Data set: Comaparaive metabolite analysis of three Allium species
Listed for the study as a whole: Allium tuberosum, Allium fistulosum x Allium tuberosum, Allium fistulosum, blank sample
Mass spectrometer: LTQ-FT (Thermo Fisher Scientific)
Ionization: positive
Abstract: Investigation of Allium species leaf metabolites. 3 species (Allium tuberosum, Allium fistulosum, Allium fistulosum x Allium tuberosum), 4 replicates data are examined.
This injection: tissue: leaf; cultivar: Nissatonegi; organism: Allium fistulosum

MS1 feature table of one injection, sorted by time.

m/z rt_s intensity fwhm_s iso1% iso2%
1127.447 1084 6.2e4 14 71 -
1063.795 1084 6.1e4 10 - -
804.713 1084 6.0e4 10 - -
1037.308 1084 5.3e4 8 - -
896.190 1084 4.9e4 8 - -
797.227 1084 4.8e4 8 - -
538.145 1084 4.7e4 8 - -
1054.395 1084 4.4e4 8 - -
1069.499 1084 3.9e4 14 152 -
327.577 1084 2.9e4 8 - -
1256.296 1084 2.5e4 10 - -
673.152 1086 2.3e4 15 - -
610.295 1086 1.9e4 28 - -
1054.419 1086 1.8e4 10 - -
536.176 1086 1.6e4 18 - -
142.097 1088 4.7e4 26 - -
609.311 1088 1.2e4 18 - -
554.164 1088 1.0e4 19 - -
530.242 1090 7.1e4 8 - -
224.012 1090 5.3e4 19 - -
198.185 1090 1.8e4 106 - -
655.626 1092 7.8e4 11 - -
1285.300 1092 7.3e4 6 - -
1274.365 1092 5.9e4 9 60 -
933.231 1092 5.0e4 9 - -
810.450 1092 1.7e4 11 - -
236.184 1095 4.0e4 90 - -
227.983 1095 2.8e4 60 - -
610.305 1095 1.1e4 19 - -
1272.345 1097 5.2e4 11 119 -
142.098 1097 4.9e4 29 - -
266.233 1097 4.8e4 50 - -
249.206 1097 3.3e4 118 - -
1299.800 1097 2.5e4 13 - -
235.177 1097 1.9e4 42 - -
1030.782 1099 7.5e4 10 - -
826.127 1099 5.7e4 11 - -
379.038 1099 5.1e4 215 - -
873.139 1099 4.8e4 8 - -
963.240 1101 5.0e4 10 - -
266.234 1101 3.9e4 13 - -
376.042 1101 3.0e4 163 - -
236.165 1101 1.8e4 28 - -
1314.305 1103 8.2e4 8 100 -
1304.372 1103 7.2e4 12 57 -
1296.360 1103 7.1e4 8 - -
1341.266 1103 6.7e4 10 48 -
670.631 1103 5.6e4 8 - -
644.125 1103 3.4e4 42 - -
670.642 1103 2.4e4 12 - -
1288.444 1103 2.2e4 10 - -
1132.935 1105 2.8e4 8 - -
294.264 1105 2.0e4 48 - -
609.309 1105 1.5e4 31 - -
217.155 1107 8.5e4 8 - -
1132.686 1107 1.3e4 23 - -
470.114 1109 3.4e4 9 - -
199.988 1111 1.2e4 30 - -
1132.559 1113 2.1e4 15 - -
1133.186 1113 1.9e4 21 - -
558.106 1115 5.8e4 13 - -
530.242 1116 3.9e4 7 - -
470.357 1116 1.4e4 13 - -
302.020 1118 3.2e4 37 - -
1133.060 1118 3.2e4 11 - -
357.061 1118 2.8e4 49 - -
142.098 1118 1.1e4 11 - -
1132.809 1120 1.9e4 50 128 -
241.075 1122 3.7e4 12 - -
307.999 1122 1.8e4 64 - -
198.185 1122 1.3e4 17 - -
224.012 1126 7.4e4 39 - -
1121.739 1126 5.5e4 12 - -
658.126 1126 5.2e4 14 - -
1095.785 1126 4.5e4 12 - -
1148.192 1126 4.1e4 16 - -
266.233 1126 3.9e4 18 - -
658.629 1126 1.9e4 12 - -
575.616 1126 1.9e4 12 - -
428.041 1128 1.9e4 21 - -
387.015 1128 1.7e4 27 - -
241.074 1130 6.3e4 16 - -
208.082 1130 1.9e4 19 - -
1149.240 1130 1.0e4 10 - -
576.107 1132 4.8e4 20 - -
657.624 1132 4.7e4 20 - -
1103.797 1132 4.7e4 12 81 -
282.101 1132 3.4e4 18 - -
1112.277 1132 3.2e4 8 - -
224.186 1132 2.4e4 18 - -
374.144 1132 2.4e4 8 - -
1151.207 1132 1.9e4 10 - -
472.123 1132 1.8e4 15 - -
223.064 1132 1.7e4 17 - -
558.106 1134 3.3e4 20 - -
315.093 1134 2.4e4 32 - -
811.379 1134 1.5e4 21 - -
406.923 1134 1.3e4 31 - -
629.193 1134 1.3e4 27 - -
729.235 1136 5.5e4 8 - -
1125.293 1136 4.4e4 11 - -
503.191 1136 3.5e4 8 - -
142.097 1138 3.8e4 35 - -
236.114 1138 1.3e4 15 - -
198.185 1140 1.4e4 26 - -
540.612 1141 4.1e4 45 - -
558.584 1141 2.5e4 61 - -
1103.700 1141 1.3e4 14 - -
190.071 1143 1.9e4 39 - -
811.436 1143 1.7e4 85 - -
460.034 1143 1.3e4 32 - -
170.160 1145 5.9e4 7 - -
570.217 1145 4.2e4 15 - -
373.128 1145 3.2e4 7 - -
195.088 1145 2.3e4 42 - -
224.012 1146 8.2e4 24 - -
558.919 1146 2.3e4 14 - -
142.097 1150 3.7e4 15 - -
613.932 1150 1.6e4 26 - -
610.303 1150 9.6e3 35 - -
810.344 1152 1.1e4 19 - -
526.966 1153 1.1e4 17 - -
555.174 1153 1.1e4 12 - -
578.310 1157 1.3e4 24 - -
386.020 1157 1.1e4 11 - -
142.097 1158 4.1e4 17 - -
378.028 1158 1.1e4 22 - -
537.149 1160 4.0e4 112 - -
382.029 1160 1.5e4 27 - -
556.173 1160 1.3e4 38 - -
406.243 1161 5.5e4 7 - -
236.184 1161 3.2e4 13 - -
489.141 1161 3.1e4 7 - -
224.186 1161 2.5e4 36 - -
307.001 1161 1.2e4 10 - -
224.012 1163 7.5e4 22 - -
609.259 1163 4.0e4 40 - -
540.946 1163 2.4e4 24 - -
812.419 1163 1.7e4 40 - -
195.088 1165 2.7e4 28 - -
199.988 1167 1.0e4 17 - -
1101.658 1167 9.7e3 17 - -
810.893 1168 3.5e4 16 - -
266.232 1170 4.6e4 39 - -
576.077 1172 4.6e4 9 - -
235.177 1172 1.4e4 99 - -
558.106 1173 6.0e4 9 - -
267.562 1173 3.4e4 15 - -
1120.727 1173 1.9e4 39 - -
378.026 1173 1.5e4 68 - -
609.310 1173 9.4e3 31 - -
1004.013 1177 5.3e4 11 - -
387.209 1177 3.7e4 8 - -
225.148 1177 2.2e4 13 - -
404.219 1177 1.7e4 8 - -
1146.752 1177 1.5e4 13 - -
404.236 1177 1.2e4 11 - -
487.126 1179 5.9e4 9 - -
528.153 1179 4.1e4 8 - -
1004.514 1179 3.1e4 8 - -
235.176 1181 1.7e4 45 - -
378.043 1181 9.8e3 20 - -
810.343 1183 1.3e4 17 - -
224.012 1184 7.4e4 16 - -
142.097 1184 5.2e4 40 - -
380.077 1184 4.9e4 6 - -
810.399 1186 5.6e4 24 - -
380.073 1186 2.1e4 8 - -
599.054 1188 8.0e4 10 - -
480.019 1188 3.8e4 8 - -
195.088 1188 2.6e4 58 - -
558.585 1189 2.2e4 9 - -
380.036 1189 1.3e4 52 - -
811.377 1191 1.9e4 78 - -
224.012 1192 8.4e4 27 - -
412.120 1192 2.3e4 16 - -
378.043 1192 1.0e4 9 - -
198.185 1194 1.9e4 57 - -
810.433 1197 3.9e4 138 34 -
810.950 1199 1.6e4 98 - -
610.304 1199 1.3e4 13 - -
609.260 1200 4.0e4 22 - -
1456.858 1204 6.7e4 8 - -
142.097 1204 4.3e4 13 - -
616.241 1204 2.4e4 7 - -
1120.727 1204 2.2e4 17 - -
609.289 1205 6.6e4 22 40 -
1457.261 1205 4.3e4 8 - -
1456.457 1205 3.9e4 11 71 -
376.042 1205 2.8e4 60 - -
337.688 1205 2.5e4 9 - -
1048.318 1205 2.1e4 6 - -
224.186 1205 1.9e4 25 - -
1048.747 1205 1.9e4 5 - -
611.168 1205 1.8e4 39 - -
1456.659 1207 4.5e4 6 48 -
810.373 1207 4.5e4 83 - -
1048.462 1207 2.3e4 8 - -
309.191 1207 2.0e4 13 - -
267.236 1207 1.1e4 14 - -
223.525 1207 1.1e4 8 - -
1457.057 1208 4.2e4 8 - -
266.232 1208 3.6e4 6 - -
382.029 1208 1.3e4 10 - -
307.001 1208 1.2e4 18 - -
773.213 1210 2.6e4 9 - -
537.208 1211 3.0e4 6 - -
558.919 1211 1.5e4 12 - -
307.998 1211 1.4e4 25 - -
394.110 1213 2.4e4 9 - -
274.007 1213 2.1e4 54 - -
470.356 1213 1.3e4 12 - -
419.191 1214 2.0e4 22 - -
406.923 1214 1.6e4 18 - -
610.261 1214 1.2e4 10 - -
812.418 1216 1.8e4 29 - -
208.082 1216 1.7e4 25 - -
578.311 1216 1.4e4 35 - -
241.074 1217 6.4e4 13 - -
591.170 1217 3.0e4 9 - -
470.357 1217 1.7e4 17 - -
656.218 1219 3.5e4 8 - -
223.015 1219 1.4e4 20 - -
428.041 1220 1.8e4 61 - -
302.020 1222 3.5e4 101 - -
208.082 1222 1.8e4 17 - -
357.061 1223 4.1e4 59 - -
414.070 1223 2.7e4 9 - -
386.020 1223 1.4e4 48 - -
241.075 1225 6.0e4 11 - -
142.097 1225 4.6e4 26 - -
818.411 1227 1.4e4 59 - -
1119.724 1231 4.4e4 128 - -
190.071 1231 2.4e4 31 - -
480.156 1231 1.7e4 24 - -
387.201 1233 6.3e4 10 - -
315.093 1233 4.7e4 14 - -
223.064 1233 2.4e4 27 - -
333.103 1233 1.7e4 61 - -
404.228 1233 1.4e4 14 - -
242.074 1234 1.7e4 20 - -
558.919 1234 1.6e4 20 - -
427.041 1236 6.4e4 123 - -
142.098 1236 4.0e4 12 - -
460.034 1236 2.7e4 19 - -
503.191 1236 2.6e4 8 - -
315.093 1238 7.3e4 14 - -
418.079 1238 5.5e4 10 - -
282.101 1238 4.7e4 26 - -
340.160 1238 2.5e4 7 - -
432.020 1238 2.4e4 106 - -
542.092 1238 2.2e4 7 - -
609.309 1238 1.2e4 58 - -
241.071 1238 9.7e3 38 - -
243.071 1239 2.1e4 34 - -
389.112 1239 1.5e4 12 - -
316.092 1239 1.3e4 12 - -
380.023 1239 1.1e4 25 - -
386.005 1241 1.4e4 10 - -
811.435 1243 1.2e4 32 - -
307.002 1243 1.0e4 36 - -
377.041 1244 4.4e4 208 - -
142.098 1244 3.9e4 9 - -
470.357 1244 1.5e4 31 - -
433.115 1246 5.2e4 8 - -
333.191 1246 4.2e4 7 - -
315.180 1246 4.2e4 7 - -
470.114 1246 3.4e4 10 - -
195.088 1246 2.4e4 28 - -
470.093 1246 2.0e4 22 - -
1495.674 1246 1.7e4 9 - -
810.433 1248 3.6e4 36 - -
540.244 1249 7.0e4 8 - -
402.191 1249 4.6e4 8 - -
609.259 1249 4.0e4 44 - -
470.098 1249 1.9e4 20 - -
264.090 1249 1.2e4 13 - -
810.845 1249 1.1e4 60 - -
812.419 1251 1.9e4 38 - -
378.043 1251 1.2e4 22 - -
266.232 1254 4.7e4 7 - -
480.157 1254 1.7e4 50 - -
387.201 1256 1.4e4 13 - -
274.007 1256 1.3e4 15 - -
609.240 1256 1.3e4 26 - -
610.260 1257 1.3e4 25 - -
526.966 1259 1.3e4 21 - -
555.175 1261 1.3e4 12 - -
610.304 1261 1.1e4 13 - -
810.399 1262 6.0e4 10 - -
933.230 1262 3.2e4 8 - -
376.032 1262 1.5e4 47 - -
306.994 1266 1.0e4 24 - -
1238.344 1267 5.1e4 6 - -
664.073 1267 4.7e4 8 - -
665.082 1267 4.6e4 12 - -
333.044 1267 3.6e4 12 - -
628.193 1267 3.6e4 28 - -
376.043 1267 2.9e4 12 - -
1080.265 1267 2.9e4 11 - -
308.002 1267 1.4e4 15 - -
711.086 1269 8.1e4 12 - -
611.182 1269 7.4e4 10 47 -
1275.235 1269 7.1e4 6 60 -
241.074 1269 5.8e4 26 - -
638.111 1269 5.2e4 6 - -
943.701 1269 4.7e4 6 - -
266.232 1269 4.6e4 119 - -
1219.436 1269 4.4e4 8 - -
611.120 1269 3.3e4 6 - -
1115.494 1269 2.9e4 10 148 -
830.103 1269 1.6e4 11 - -
239.212 1269 1.2e4 23 - -
811.437 1271 1.3e4 13 - -
376.032 1274 1.7e4 26 - -
391.284 1276 2.1e4 16 - -
472.124 1277 4.0e4 11 - -
470.097 1279 3.6e4 11 - -
236.114 1280 1.2e4 22 - -
307.002 1280 1.0e4 12 - -
933.229 1282 3.2e4 6 - -
406.923 1282 1.0e4 21 - -
224.012 1283 8.5e4 13 - -
458.751 1283 7.1e4 8 - -
1120.728 1283 1.6e4 49 - -
241.075 1285 4.1e4 10 - -
242.074 1285 1.2e4 45 - -
621.126 1287 7.2e4 7 - -
810.433 1287 4.0e4 43 - -
740.160 1287 2.4e4 7 - -
142.097 1288 4.5e4 53 - -
540.946 1288 2.8e4 25 - -
811.375 1292 1.6e4 43 - -
526.966 1292 1.3e4 37 - -
333.103 1294 1.7e4 27 - -
692.160 1296 2.7e4 8 - -
490.228 1298 7.9e4 10 - -
603.205 1298 5.5e4 8 46 -
568.147 1298 4.4e4 8 - -
537.149 1298 3.3e4 55 - -
560.122 1298 2.9e4 26 - -
558.585 1298 2.5e4 34 - -
315.093 1298 2.4e4 14 - -
142.097 1300 3.9e4 22 - -
629.194 1300 9.9e3 12 - -
568.114 1302 7.1e4 8 - -
223.015 1302 1.7e4 32 - -
198.185 1302 1.5e4 38 - -
578.310 1302 1.4e4 18 - -
309.191 1304 3.4e4 18 - -
628.194 1306 3.0e4 46 - -
307.999 1306 1.7e4 58 - -
818.413 1308 1.0e4 16 - -
241.075 1310 5.1e4 10 - -
428.041 1310 2.1e4 30 - -
628.129 1310 1.9e4 20 - -
625.275 1310 1.2e4 16 - -
274.006 1312 1.6e4 48 - -
412.217 1314 7.0e4 10 - -
221.066 1314 5.3e4 10 - -
810.433 1314 3.4e4 12 - -
449.110 1316 3.3e4 10 - -
406.923 1316 1.3e4 29 - -
610.258 1316 1.1e4 10 - -
142.098 1318 4.2e4 12 - -
195.088 1320 2.4e4 54 - -
282.101 1320 2.4e4 52 - -
382.029 1320 1.3e4 24 - -
583.120 1322 7.8e4 8 - -
935.246 1322 3.4e4 8 - -
236.164 1322 1.9e4 154 - -
208.082 1322 1.8e4 103 - -
810.344 1322 1.3e4 91 - -
613.932 1322 1.3e4 14 - -
1019.229 1324 5.9e4 10 - -
531.116 1326 4.0e4 6 - -
374.144 1326 3.6e4 8 - -
378.028 1326 1.1e4 30 - -
223.064 1326 9.4e3 20 - -
841.350 1329 2.7e4 8 - -
432.020 1329 2.1e4 87 - -
378.025 1329 1.7e4 26 - -
195.088 1329 1.6e4 10 - -
480.157 1329 1.4e4 26 - -
427.041 1332 6.6e4 38 - -
378.039 1332 2.8e4 349 - -
473.110 1332 1.8e4 10 - -
142.097 1334 3.9e4 10 - -
388.012 1334 1.6e4 8 - -
1049.240 1336 8.6e4 10 52 -
241.074 1336 6.3e4 18 - -
626.243 1338 3.2e4 8 - -
378.043 1338 1.0e4 17 - -
628.218 1338 9.8e3 14 - -
985.392 1341 4.4e4 10 - -
1045.520 1341 3.8e4 8 - -
558.920 1341 2.0e4 93 - -
242.074 1341 1.0e4 19 - -
241.075 1342 5.1e4 12 - -
1120.727 1342 2.0e4 21 - -
